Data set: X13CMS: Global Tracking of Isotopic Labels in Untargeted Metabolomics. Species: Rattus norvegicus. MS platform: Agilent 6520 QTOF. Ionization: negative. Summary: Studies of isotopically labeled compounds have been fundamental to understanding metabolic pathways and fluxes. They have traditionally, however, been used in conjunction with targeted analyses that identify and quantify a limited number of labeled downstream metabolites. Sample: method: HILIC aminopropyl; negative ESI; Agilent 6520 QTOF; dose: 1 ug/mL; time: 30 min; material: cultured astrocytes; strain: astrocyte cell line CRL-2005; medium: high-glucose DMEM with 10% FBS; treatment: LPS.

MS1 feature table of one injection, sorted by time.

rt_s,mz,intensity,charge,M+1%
1363,392.649,3.3e3,-,-
1363,464.588,2.8e3,-,-
1363,256.765,2.3e3,-,-
1363,504.573,2.2e3,-,-
1364,783.237,9.5e3,1,36
1364,314.723,6.4e3,-,-
1364,304.741,6.3e3,-,-
1364,452.605,3.6e3,-,-
1364,660.429,2.9e3,-,-
1365,450.608,5.2e3,-,-
1365,130.086,4.2e3,-,-
1365,128.034,3.8e3,-,-
1365,656.433,3.4e3,-,-
1365,586.496,3.1e3,-,-
1365,600.475,2.4e3,-,-
1366,245.055,4.8e3,-,-
1366,202.106,4.1e3,-,-
1366,350.096,3.6e3,-,-
1366,638.462,3.4e3,-,-
1366,580.504,3.3e3,-,-
1367,624.483,5.6e3,-,-
1367,640.458,5.4e3,-,-
1367,642.454,5.3e3,-,-
1369,212.019,6.9e3,-,-
1370,87.009,7.8e3,-,-
1371,332.926,4.9e3,-,-
1371,258.994,7.4e3,-,-
1372,283.039,5.7e3,-,-
1372,188.997,5.4e3,-,-
1372,274.969,5.0e3,-,-
1373,269.085,1.0e4,-,-
1373,269.005,6.8e3,-,-
1374,253.029,1.1e4,-,-
1374,266.074,8.3e3,-,-
1374,224.995,5.0e3,-,-
1375,335.031,4.0e3,-,-
1375,366.979,4.0e3,-,-
1377,351.006,6.8e3,-,-
1377,342.939,2.9e3,-,-
1378,425.062,5.0e3,-,-
1378,433.004,3.3e3,-,-
1378,441.038,2.5e3,-,-
1379,448.979,3.5e3,-,-
1380,329.027,3.0e3,-,-
1380,144.985,2.4e3,-,-
1380,370.884,2.2e3,-,-
1381,296.950,4.8e3,-,-
1381,302.096,3.2e3,-,-
1381,215.038,2.3e3,-,-
1382,134.942,7.0e3,-,-
1382,315.109,6.9e3,-,-
1382,231.061,5.3e3,-,-
1382,381.025,2.6e3,-,-
1383,131.081,5.2e3,-,-
1383,747.261,4.0e3,-,-
1384,285.111,9.0e3,-,-
1384,181.008,3.8e3,-,-
1384,300.110,3.2e3,-,-
1384,198.975,3.0e3,-,-
1384,280.976,2.8e3,-,-
1384,476.932,2.6e3,-,-
1385,214.949,2.5e3,-,-
1385,396.914,2.5e3,-,-
1385,492.911,2.3e3,-,-
1386,282.047,2.6e3,-,-
1386,314.918,2.2e3,-,-
1386,486.954,2.2e3,-,-
1386,516.944,3.1e3,-,-
1386,298.939,2.3e3,-,-
1387,312.926,4.4e3,-,-
1388,240.980,2.6e3,-,-
1389,305.020,9.1e3,-,-
1389,451.058,2.3e3,-,-
1390,337.106,2.9e3,-,-
1390,280.972,2.7e3,-,-
1390,410.905,2.7e3,-,-
1390,215.042,2.3e3,-,-
1391,418.972,7.8e3,-,-
1391,394.929,4.2e3,-,-
1391,378.950,3.2e3,-,-
1391,282.941,2.3e3,-,-
1391,532.925,2.3e3,-,-
1392,516.947,3.5e3,-,-
1392,492.904,2.4e3,-,-
1392,211.068,2.3e3,-,-
1393,155.061,3.4e3,-,-
1393,376.959,3.1e3,-,-
1393,369.058,2.4e3,-,-
1393,436.925,2.2e3,-,-
1393,435.082,2.2e3,-,-
1394,99.006,8.4e3,-,-
1394,236.065,3.8e3,-,-
1394,380.920,2.3e3,-,-
1395,500.970,3.4e3,-,-
1395,378.942,2.5e3,-,-
1396,402.996,5.8e3,-,-
1396,360.978,2.3e3,-,-
1397,254.968,6.9e3,-,-
1397,353.083,3.6e3,-,-
1397,278.983,3.1e3,-,-
1397,450.919,2.6e3,-,-
1397,396.907,2.3e3,-,-
1399,271.081,1.0e4,-,-
1399,114.980,4.5e3,-,-
1399,196.981,3.7e3,-,-
1399,362.949,2.2e3,-,-
1400,434.947,5.7e3,-,-
1400,298.918,2.6e3,-,-
1400,380.913,2.6e3,-,-
1401,338.943,3.1e3,-,-
1402,352.943,5.4e3,-,-
1402,518.914,2.3e3,-,-
1402,119.034,7.5e3,-,-
1402,388.978,4.2e3,-,-
1402,294.958,3.7e3,-,-
1402,584.918,2.4e3,-,-
1402,186.036,2.3e3,-,-
1402,209.075,2.3e3,-,-
1403,392.933,2.7e3,-,-
1403,532.914,2.4e3,-,-
1404,291.004,4.9e3,-,-
1404,376.952,3.2e3,-,-
1404,176.982,3.1e3,-,-
1404,486.953,2.9e3,-,-
1405,502.931,3.2e3,-,-
1405,192.956,2.5e3,-,-
1405,282.936,2.5e3,-,-
1405,378.934,2.5e3,-,-
1405,436.918,2.4e3,-,-
1406,374.959,2.6e3,-,-
1406,460.922,2.2e3,-,-
1407,586.888,2.2e3,-,-
1408,157.995,1.0e4,-,-
1408,306.979,9.6e3,-,-
1408,404.956,6.7e3,-,-
1410,460.916,2.6e3,-,-
1411,322.955,9.3e3,-,-
1411,285.105,3.6e3,-,-
1411,436.908,2.4e3,-,-
1412,420.933,5.5e3,-,-
1412,362.943,3.2e3,-,-
1412,374.964,3.1e3,-,-
1412,518.901,2.6e3,-,-
1412,556.896,2.3e3,-,-
1412,542.885,2.2e3,-,-
1413,104.953,5.1e3,-,-
1414,280.944,3.3e3,-,-
1414,504.899,2.2e3,-,-
1416,209.002,9.2e3,-,-
1416,181.004,2.5e3,-,-
1417,222.048,5.4e3,-,-
1417,376.935,3.4e3,-,-
1417,296.931,2.2e3,-,-
1418,488.914,2.7e3,-,-
1418,558.864,2.5e3,-,-
1419,128.004,5.7e3,-,-
1419,240.957,4.8e3,-,-
1419,504.889,2.4e3,-,-
1419,422.896,2.3e3,-,-
1420,241.090,8.1e3,-,-
1420,406.917,4.8e3,-,-
1421,292.963,6.9e3,-,-
1421,324.923,3.1e3,-,-
1422,326.122,4.8e3,-,-
1422,378.906,3.2e3,-,-
1422,446.897,2.3e3,-,-
1423,118.930,8.2e3,-,-
1423,392.909,3.7e3,-,-
1423,474.903,2.7e3,-,-
1424,364.905,2.7e3,-,-
1425,390.940,5.4e3,-,-
1425,392.902,4.0e3,-,-
1426,144.972,7.7e3,-,-
1426,308.939,7.3e3,-,-
1426,120.927,3.7e3,-,-
1426,348.917,2.7e3,-,-
1427,210.961,8.0e3,-,-
1427,276.989,3.2e3,-,-
1428,324.915,4.1e3,-,-
1428,378.896,3.7e3,-,-
1428,360.950,2.9e3,-,-
1429,542.874,2.3e3,-,-
1430,376.925,4.6e3,-,-
1430,446.884,2.7e3,-,-
1431,544.842,2.6e3,-,-
1432,294.926,7.2e3,-,-
1432,266.928,3.0e3,-,-
1432,310.902,3.7e3,-,-
1432,338.920,3.0e3,-,-
1433,528.869,2.5e3,-,-
1434,460.887,2.8e3,-,-
1435,137.034,4.2e3,-,-
1435,364.885,3.3e3,-,-
1436,100.964,3.6e3,-,-
1436,226.935,3.2e3,-,-
1436,334.912,2.8e3,-,-
1437,282.910,2.4e3,-,-
1439,238.022,2.7e3,-,-
1440,262.973,4.2e3,-,-
1440,310.897,4.0e3,-,-
1440,514.854,3.0e3,-,-
1440,570.779,2.4e3,-,-
1440,448.857,2.3e3,-,-
1440,352.875,2.2e3,-,-
1441,434.853,2.3e3,-,-
1442,325.050,2.6e3,-,-
1442,334.913,2.3e3,-,-
1443,278.948,7.7e3,-,-
1443,194.987,6.6e3,-,-
1443,346.933,3.4e3,-,-
1443,418.870,2.5e3,-,-
1443,366.872,2.2e3,-,-
1444,614.788,2.3e3,-,-
1445,294.922,7.8e3,-,-
1446,362.909,5.5e3,-,-
1446,378.884,4.7e3,-,-
1446,418.873,2.6e3,-,-
1446,502.821,2.3e3,-,-
1447,350.889,3.4e3,-,-
1447,270.881,2.6e3,-,-
1447,430.893,2.4e3,-,-
1448,189.039,7.0e3,-,-
1448,568.819,2.3e3,-,-
1449,532.800,2.6e3,-,-
1449,598.810,2.3e3,-,-
1450,307.148,5.8e3,-,-
1450,446.870,3.4e3,-,-
1450,530.833,3.0e3,-,-
1450,268.892,2.5e3,-,-
1453,282.905,3.1e3,-,-
1453,254.906,2.9e3,-,-
1453,570.772,2.8e3,-,-
1453,418.865,2.2e3,-,-
1454,301.235,4.2e3,-,-
1454,224.983,3.1e3,-,-
1454,638.758,2.4e3,-,-
1455,336.874,4.7e3,-,-
1455,668.757,2.5e3,-,-
1456,84.991,5.8e3,-,-
1457,364.869,7.3e3,-,-
1457,320.898,4.5e3,-,-
1457,366.866,2.5e3,-,-
1458,332.919,5.5e3,-,-
1458,46.002,3.3e3,-,-
1458,584.798,3.1e3,-,-
1458,600.779,2.7e3,-,-
1459,348.894,8.6e3,-,-
1459,420.837,3.2e3,-,-
1459,470.833,2.5e3,-,-
1459,329.267,2.5e3,-,-
1460,130.957,8.8e3,-,-
1460,296.884,7.3e3,-,-
1460,484.861,2.8e3,-,-
1460,338.874,2.5e3,-,-
1461,448.832,3.5e3,-,-
1461,380.851,3.0e3,-,-
1462,432.857,4.4e3,-,-
1462,516.819,4.0e3,-,-
1462,268.889,3.0e3,-,-
1462,302.062,8.7e3,1,17
1462,500.839,4.0e3,-,-
1463,338.869,2.5e3,-,-
1464,236.937,4.1e3,-,-
1464,416.881,3.7e3,-,-
1464,488.821,2.7e3,-,-
1464,388.884,2.5e3,-,-
1465,248.959,7.7e3,-,-
1465,404.860,3.6e3,-,-
1465,129.962,3.3e3,-,-
1465,554.795,3.1e3,-,-
1465,304.923,2.5e3,-,-
1466,212.921,6.0e3,-,-
1466,252.912,5.2e3,-,-
1466,370.049,3.2e3,-,-
1466,188.091,2.9e3,-,-
1466,168.950,2.5e3,-,-
1466,152.976,2.3e3,-,-
1467,362.082,3.0e3,-,-
1467,472.843,2.3e3,-,-
1468,346.107,2.8e3,-,-
1468,225.060,2.7e3,-,-
1469,103.039,7.5e3,-,-
1469,91.004,5.7e3,-,-
1470,172.975,4.2e3,-,-
1471,278.122,7.8e3,1,17
1471,683.262,2.4e3,-,-
1471,448.838,2.3e3,-,-
1473,178.941,4.1e3,-,-
1473,256.082,2.8e3,-,-
1476,116.071,3.4e3,-,-
1477,363.943,3.4e3,-,-
1478,347.967,3.2e3,-,-
1478,317.939,2.6e3,-,-
1478,295.957,2.4e3,-,-
1479,279.982,4.0e3,-,-
1479,308.939,3.9e3,-,-
1479,172.967,2.6e3,-,-
1480,292.963,4.2e3,-,-
1480,264.006,3.8e3,-,-
1481,233.977,4.2e3,1,26
1481,212.998,3.3e3,-,-
1482,213.995,3.5e3,-,-
1482,377.960,3.4e3,-,-
1482,361.982,2.9e3,-,-
1482,390.940,2.5e3,-,-
1483,224.979,5.5e3,-,-
1484,306.978,4.4e3,-,-
1484,322.955,4.1e3,-,-
1484,240.956,2.4e3,-,-
1484,291.005,2.3e3,-,-
1485,211.045,3.7e3,-,-
1486,209.003,5.5e3,-,-
1486,404.957,2.4e3,-,-
1486,459.962,2.3e3,-,-
1486,378.985,2.2e3,-,-
1487,376.000,3.7e3,-,-
1487,475.002,2.5e3,-,-
1487,446.979,2.2e3,-,-
1488,218.003,2.6e3,-,-
1488,489.958,2.5e3,-,-
1490,293.997,4.8e3,-,-
1490,391.975,3.9e3,-,-
1491,473.977,2.7e3,-,-
1492,278.023,4.2e3,-,-
1492,363.017,4.2e3,-,-
1492,347.043,3.6e3,-,-
1492,378.995,3.3e3,-,-
1492,201.967,2.9e3,-,-
1493,445.018,3.0e3,-,-
1493,256.020,2.8e3,-,-
1493,487.996,2.7e3,-,-
1493,542.996,2.3e3,-,-
1493,421.963,2.2e3,-,-
1494,240.047,5.9e3,-,-
1494,247.993,4.6e3,-,-
1494,264.000,3.2e3,-,-
1494,309.978,2.2e3,-,-
1494,530.015,2.2e3,-,-
1495,211.042,7.6e3,-,-
1495,405.989,5.4e3,-,-
1495,460.994,3.5e3,-,-
1496,475.008,4.4e3,-,-
1496,528.054,2.7e3,-,-
1497,150.016,9.0e3,-,-
1497,165.990,5.7e3,-,-
1497,305.082,3.1e3,-,-
1498,462.028,6.8e3,-,-
1498,317.013,4.8e3,-,-
1498,613.050,4.5e3,-,-
1498,468.036,2.3e3,-,-
1499,292.039,7.4e3,-,-
1499,228.003,6.5e3,-,-
1499,377.032,5.9e3,-,-
1499,430.079,5.9e3,-,-
1499,185.993,4.7e3,-,-
1499,459.034,4.4e3,-,-
1499,597.076,4.0e3,-,-
1499,329.994,2.4e3,-,-
1499,484.009,2.4e3,-,-
1500,308.095,6.7e3,-,-
1500,544.028,2.9e3,-,-
1500,332.986,2.5e3,-,-
1500,557.010,2.3e3,-,-
1501,354.119,5.8e3,1,24
1501,144.065,3.3e3,-,-
1501,345.971,2.5e3,-,-
1501,321.054,2.4e3,-,-
1501,374.042,2.3e3,-,-
1502,393.007,3.8e3,-,-
1502,487.992,3.0e3,-,-
1502,301.041,2.9e3,-,-
1502,232.019,2.8e3,-,-
1502,281.065,2.3e3,-,-
1503,308.013,7.9e3,-,-
1503,361.059,4.3e3,-,-
1503,323.987,4.0e3,-,-
1504,130.086,3.5e3,-,-
1506,224.021,6.8e3,-,-
1506,424.171,2.6e3,-,-
1506,382.161,2.3e3,-,-
1507,390.015,5.1e3,-,-
1508,339.122,4.1e3,-,-
1508,314.114,2.7e3,-,-
1508,310.098,2.2e3,-,-
1509,463.113,3.0e3,-,-
1513,394.095,3.2e3,-,-
1514,314.109,2.4e3,-,-
1515,297.038,2.2e3,-,-
1516,322.960,2.5e3,-,-
1517,341.119,2.4e3,-,-
1520,143.020,5.1e3,-,-
1521,229.061,8.7e3,1,16
1523,322.956,2.3e3,-,-
1524,227.196,3.4e3,-,-
1524,256.083,3.2e3,-,-
1526,211.054,3.1e3,-,-
1527,423.051,3.9e3,-,-
1527,245.066,3.5e3,-,-
1528,257.069,7.2e3,-,-
1528,257.103,5.0e3,-,-
